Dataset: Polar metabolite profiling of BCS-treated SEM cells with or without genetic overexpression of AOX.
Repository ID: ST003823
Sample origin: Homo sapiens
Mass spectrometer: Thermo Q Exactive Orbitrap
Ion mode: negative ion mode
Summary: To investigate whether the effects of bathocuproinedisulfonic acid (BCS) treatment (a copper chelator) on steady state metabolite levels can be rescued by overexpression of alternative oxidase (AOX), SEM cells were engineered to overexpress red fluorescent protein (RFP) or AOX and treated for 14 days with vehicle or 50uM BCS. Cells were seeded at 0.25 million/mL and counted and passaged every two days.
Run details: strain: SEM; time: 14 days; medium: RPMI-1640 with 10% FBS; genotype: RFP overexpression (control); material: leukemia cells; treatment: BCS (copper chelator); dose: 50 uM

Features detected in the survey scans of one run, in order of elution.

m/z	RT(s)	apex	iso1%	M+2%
115.076	636	7.1e5	-	-
365.036	636	5.2e5	-	-
361.023	636	2.1e5	14	-
393.048	636	1.3e5	-	-
265.020	636	1.3e5	-	-
197.914	636	9.4e4	-	-
361.007	636	8.4e4	-	-
337.041	636	7.3e4	-	-
211.134	636	7.2e4	-	-
284.041	636	6.3e4	-	-
135.971	636	6.2e4	-	-
205.052	636	6.0e4	-	-
308.981	636	5.8e4	-	-
164.028	636	5.6e4	-	-
333.059	637	6.5e5	13	2
396.961	637	3.2e5	-	-
257.981	637	1.8e5	-	-
349.041	637	1.5e5	-	-
259.022	637	6.3e5	7	-
127.004	637	6.0e5	-	-
359.120	637	3.4e5	20	-
201.038	637	3.2e5	-	-
365.054	637	2.9e5	-	-
367.105	637	2.6e5	19	-
239.077	637	2.0e5	-	-
215.033	637	1.4e5	-	-
141.019	637	1.2e5	-	-
179.048	637	1.1e5	-	-
285.019	637	8.0e4	-	-
174.017	637	7.3e4	-	-
225.062	637	7.2e4	-	-
366.108	637	6.8e4	-	-
219.036	637	6.4e4	-	-
476.068	637	6.1e4	19	-
167.038	637	6.1e4	-	-
235.991	637	6.1e4	-	-
263.039	637	6.1e4	-	-
317.032	639	1.2e6	10	-
161.046	639	1.1e6	7	-
112.988	639	4.9e5	-	-
275.021	639	4.7e5	8	-
395.064	639	4.6e5	15	-
333.027	639	3.3e5	13	-
309.046	639	3.2e5	14	-
71.014	639	3.1e5	-	-
88.988	639	2.8e5	-	-
316.036	639	2.7e5	-	-
379.069	639	2.5e5	-	-
277.033	639	2.4e5	-	-
236.988	639	2.4e5	-	-
397.080	639	2.3e5	-	-
363.074	639	2.0e5	12	-
78.959	639	1.8e5	-	-
125.024	639	1.7e5	-	-
332.031	639	1.5e5	-	-
175.033	639	1.4e5	-	-
170.993	639	1.3e5	-	-
177.004	639	1.3e5	-	-
319.011	639	1.3e5	-	-
394.068	639	1.2e5	-	-
133.019	639	1.2e5	-	-
183.103	639	1.1e5	-	-
330.047	639	1.1e5	27	-
229.035	639	9.5e4	-	-
177.040	639	9.2e4	-	-
132.973	639	8.8e4	-	-
159.030	639	8.2e4	-	-
174.963	639	7.6e4	-	-
364.056	639	7.4e4	-	-
366.040	639	7.1e4	-	-
275.041	639	6.6e4	-	-
393.012	639	6.2e4	-	-
109.041	639	6.2e4	-	-
357.027	639	5.9e4	-	-
206.031	639	5.9e4	-	-
360.026	639	5.8e4	-	-
424.054	639	5.6e4	-	-
320.067	640	3.4e5	-	-
351.038	640	1.9e5	15	-
274.025	640	8.4e4	-	-
315.016	640	7.3e4	-	-
283.030	640	2.3e5	-	-
307.031	640	1.6e5	-	-
174.947	640	1.1e5	-	-
216.928	640	1.0e5	-	-
235.013	640	7.7e4	-	-
170.028	640	6.7e4	-	-
193.035	640	6.4e4	-	-
179.120	640	6.0e4	-	-
87.009	642	6.7e5	-	-
299.015	642	2.1e5	-	-
273.073	642	1.7e5	18	-
133.020	642	1.3e5	-	-
345.058	642	1.2e5	-	-
314.965	642	1.1e5	-	-
221.060	642	8.1e4	-	-
194.946	642	7.7e4	-	-
78.959	644	2.5e5	-	-
303.036	644	1.2e5	9	-
176.936	644	8.3e4	-	-
197.911	644	8.2e4	-	-
259.045	644	6.8e4	-	-
317.946	644	6.3e4	-	-
265.056	644	5.9e4	-	-
314.905	644	5.6e4	-	-
175.018	645	1.1e5	-	-
168.991	647	6.6e5	-	-
159.103	647	7.4e4	-	-
321.047	647	7.2e4	-	-
113.035	647	6.1e4	-	-
294.983	647	6.1e4	-	-
173.046	647	5.8e4	-	-
380.064	648	3.3e5	13	-
349.022	648	2.6e5	-	-
390.037	648	2.2e5	-	-
389.017	648	7.2e4	-	-
348.026	648	7.0e4	-	-
213.150	648	6.7e4	-	-
404.028	648	6.2e4	-	-
445.053	649	6.4e5	13	5
393.012	649	1.6e5	-	-
425.038	650	3.4e5	13	-
406.031	650	1.2e5	-	-
127.040	650	8.1e4	-	-
193.008	650	6.1e4	-	-
377.013	651	2.1e5	13	-
88.988	651	4.0e5	-	-
197.977	651	2.2e5	-	-
326.974	651	1.7e5	-	-
372.003	651	8.5e4	-	-
480.981	651	8.2e4	-	-
249.061	651	6.2e4	-	-
260.992	652	1.1e6	-	-
391.033	652	8.4e5	17	-
350.976	652	7.7e5	-	-
426.938	652	2.7e5	-	-
503.054	652	1.6e5	-	-
362.993	652	1.0e5	-	-
321.000	652	9.2e4	-	-
275.013	652	8.2e4	-	-
143.108	653	1.1e6	-	-
96.970	653	8.5e5	-	-
127.004	653	5.5e5	-	-
112.988	653	5.4e5	-	-
135.024	653	3.1e5	-	-
138.986	653	1.7e5	-	-
310.988	653	1.7e5	-	-
135.022	653	1.4e5	-	-
328.937	653	9.4e4	-	-
111.045	653	7.0e4	-	-
309.992	653	6.9e4	-	-
130.051	653	6.1e4	-	-
136.994	653	6.0e4	-	-
474.973	654	8.0e4	-	-
556.979	654	6.4e4	-	-
365.084	654	5.9e5	17	-
289.033	654	3.8e5	12	-
459.001	654	3.4e5	15	-
497.055	654	1.8e5	22	-
93.019	654	9.3e4	-	-
445.005	654	8.6e4	-	-
241.144	654	8.2e4	-	-
103.040	654	7.9e4	-	-
452.981	654	7.6e4	-	-
269.212	654	7.5e4	-	-
173.118	654	7.4e4	-	-
102.020	654	7.4e4	-	-
519.036	654	6.7e4	-	-
466.988	654	6.3e4	-	-
423.000	655	4.2e5	-	-
452.990	655	1.8e5	-	-
422.976	655	1.4e5	-	-
261.948	656	9.4e5	-	-
228.996	656	4.7e5	-	-
134.988	656	2.7e5	-	-
157.012	656	2.4e5	-	-
422.787	656	9.7e4	-	-
197.914	656	9.4e4	-	-
217.035	656	9.3e4	-	-
424.054	656	7.2e4	-	-
581.092	656	6.6e4	-	-
573.107	656	6.4e4	-	-
244.971	656	6.3e4	-	-
263.944	657	1.0e5	-	-
121.029	657	8.3e5	11	-
332.062	657	7.1e5	15	-
456.993	657	7.0e5	-	-
415.037	657	5.0e5	16	-
88.988	657	4.5e5	-	-
279.052	657	2.1e5	-	-
307.047	657	1.9e5	13	-
182.997	657	1.8e5	-	-
185.112	657	1.4e5	-	-
105.757	657	1.0e5	-	-
423.255	657	8.6e4	-	-
163.113	657	7.7e4	-	-
117.056	657	6.4e4	-	-
535.036	657	6.0e4	-	-
139.994	657	5.6e4	-	-
135.072	659	2.3e5	-	-
438.982	659	1.2e5	-	-
567.053	659	9.6e4	-	-
262.952	659	8.4e4	-	-
149.046	659	7.9e4	-	-
464.991	659	7.9e4	-	-
142.051	659	6.0e4	-	-
423.070	660	1.6e5	-	-
457.995	660	1.1e5	-	-
534.968	660	1.0e5	19	-
422.946	660	6.4e4	-	-
96.970	660	7.8e5	-	-
735.982	660	6.5e5	32	-
99.009	660	6.0e5	-	-
135.035	660	5.7e5	-	-
263.976	660	3.3e5	-	-
363.068	660	1.6e5	-	-
72.993	660	1.3e5	-	-
757.968	660	1.1e5	-	-
367.486	660	1.1e5	-	-
135.039	660	8.3e4	-	-
115.076	662	8.3e5	-	-
112.988	662	4.1e5	-	-
135.025	662	3.5e5	-	-
378.036	662	1.1e5	-	-
155.071	662	1.1e5	-	-
112.999	662	9.1e4	-	-
833.960	662	7.4e4	-	-
379.033	663	3.9e5	-	-
545.967	663	2.5e5	25	-
426.021	663	7.9e5	-	-
152.989	663	6.3e5	-	-
134.047	663	2.3e5	-	-
737.982	663	1.2e5	-	-
392.904	663	1.2e5	21	-
751.964	663	1.0e5	-	-
282.020	663	9.1e4	-	-
625.941	663	7.6e4	31	-
158.925	663	7.3e4	-	-
135.986	663	7.1e4	-	-
543.935	663	6.2e4	-	-
527.065	663	6.1e4	-	-
87.009	665	3.8e5	-	-
264.474	665	2.3e5	-	-
78.959	665	1.8e5	-	-
587.979	665	1.6e5	31	-
516.973	665	1.1e5	41	-
281.464	665	7.7e4	-	-
368.008	665	6.6e4	-	-
402.995	666	4.0e5	11	3
197.911	666	9.4e4	-	-
289.115	666	8.9e4	-	-
177.092	666	8.7e4	-	-
155.108	666	7.0e4	-	-
201.077	666	6.3e4	-	-
143.108	668	1.1e6	-	-
123.999	668	9.5e5	-	-
363.038	668	6.7e5	12	-
99.009	668	6.6e5	-	-
407.028	668	4.5e5	14	-
351.038	668	4.2e5	-	-
213.007	668	2.0e5	-	-
380.064	668	1.7e5	-	-
362.041	668	1.7e5	-	-
261.966	668	1.2e5	-	-
135.037	668	9.6e4	-	-
308.978	668	7.9e4	-	-
178.992	668	7.1e4	-	-
228.205	668	6.4e4	-	-
425.038	669	4.3e5	12	-
198.060	669	1.1e5	-	-
350.041	669	1.1e5	-	-
164.035	669	6.3e4	-	-
351.497	669	5.9e4	-	-
580.026	671	6.2e4	-	-
391.032	671	8.7e5	-	-
152.989	671	6.2e5	-	-
241.012	671	3.2e5	-	-
390.036	671	2.3e5	-	-
372.003	671	2.0e5	-	-
353.009	671	1.8e5	17	-
424.041	671	1.1e5	-	-
157.025	671	1.0e5	-	-
132.025	671	9.1e4	-	-
197.974	671	8.7e4	-	-
116.080	671	7.9e4	-	-
96.009	671	7.5e4	-	-
588.012	671	6.1e4	-	-
362.051	672	2.1e5	-	-
427.024	672	1.0e5	29	-
351.080	672	8.0e4	-	-
319.044	672	3.3e5	14	-
158.009	672	3.2e5	-	-
88.040	672	2.8e5	-	-
197.978	672	2.5e5	-	-
704.004	672	2.3e5	40	-
114.020	672	2.2e5	-	-
135.035	672	2.2e5	-	-
197.018	672	1.4e5	-	-
134.989	672	1.1e5	-	-
113.036	672	6.8e4	-	-
254.991	672	6.5e4	-	-
114.056	672	5.7e4	-	-
373.062	674	3.7e5	14	-
333.055	674	1.0e5	-	-
405.041	674	2.9e5	24	-
154.012	674	1.4e5	-	-
422.038	674	9.7e4	-	-
176.033	674	8.6e4	-	-
346.057	674	7.1e4	-	-
211.134	674	6.8e4	-	-
142.051	674	6.7e4	-	-
125.061	674	5.9e4	-	-
294.995	675	5.8e4	-	-
135.025	675	1.8e5	-	-
392.036	675	1.4e5	-	-
424.054	675	9.0e4	-	-
135.945	675	8.9e4	-	-
135.045	675	8.2e4	-	-
367.063	675	6.0e4	-	-
259.022	675	6.0e4	-	-
404.028	677	8.5e4	-	-
129.019	677	1.1e6	-	-
115.076	677	7.5e5	-	-
88.988	677	3.7e5	-	-
170.028	677	7.5e4	-	-
103.040	677	6.9e4	-	-
112.988	679	5.0e5	-	-
108.004	679	1.9e5	-	-
239.004	679	8.1e4	-	-
173.118	679	7.1e4	-	-
117.056	679	6.4e4	-	-
408.059	679	5.9e4	-	-
146.046	679	5.8e4	-	-
388.966	680	9.3e4	-	-
578.960	680	7.6e4	-	-
123.999	682	1.0e6	-	-
303.083	682	7.1e5	14	-
285.073	682	2.4e5	20	-
178.992	682	6.7e4	-	-
172.142	682	6.5e4	-	-
468.066	683	6.7e4	-	-
118.998	683	8.9e5	4	-
335.006	683	1.4e5	-	-
154.975	683	7.8e4	-	-
145.087	683	6.4e4	-	-
257.030	683	6.2e4	-	-
235.046	683	5.9e4	-	-
245.030	684	7.0e4	-	-
112.988	685	3.7e5	-	-
184.986	685	7.9e4	-	-
167.038	685	7.2e4	-	-
365.036	685	6.2e4	-	-
87.009	686	3.8e5	-	-
149.009	686	2.4e5	-	-
426.069	686	1.8e5	-	-
192.023	686	5.7e4	-	-
367.052	688	2.4e5	-	-
402.011	688	1.4e5	-	-
335.043	689	1.7e5	12	-
129.019	689	9.9e5	-	-
166.054	689	2.0e5	-	-
385.063	689	9.9e4	-	-
334.046	689	5.6e4	-	-
197.912	691	1.4e5	-	-
168.981	691	1.0e5	-	-
198.063	691	1.0e5	-	-
154.996	691	6.2e4	-	-
125.995	691	5.8e4	-	-
137.036	692	7.2e4	-	-
134.047	692	7.1e4	-	-
154.003	692	6.6e4	-	-
351.057	692	5.9e4	-	-
167.989	692	5.7e4	-	-
265.056	692	5.6e4	-	-
108.004	694	2.4e5	-	-
198.986	694	2.2e5	-	-
643.119	694	1.4e5	39	-
197.974	694	1.1e5	-	-
277.056	694	9.5e4	-	-
259.022	694	5.9e4	-	-
128.035	695	3.6e5	-	-
197.977	695	3.1e5	-	-
744.087	695	1.1e5	-	-
219.968	695	1.1e5	-	-
175.017	695	8.6e4	-	-
126.020	695	6.5e4	-	-
279.036	695	5.9e4	-	-
143.108	697	9.7e5	-	-
115.076	697	8.0e5	-	-
390.981	697	7.6e5	12	-
267.036	697	2.8e5	10	-
138.986	697	1.1e5	-	-
198.063	697	9.0e4	-	-
133.087	697	7.3e4	-	-
200.002	697	5.8e4	-	-
197.971	697	5.8e4	-	-
313.004	698	1.1e6	6	4
312.008	698	3.1e5	-	-
393.048	698	2.3e5	-	-
177.029	698	1.8e5	-	-
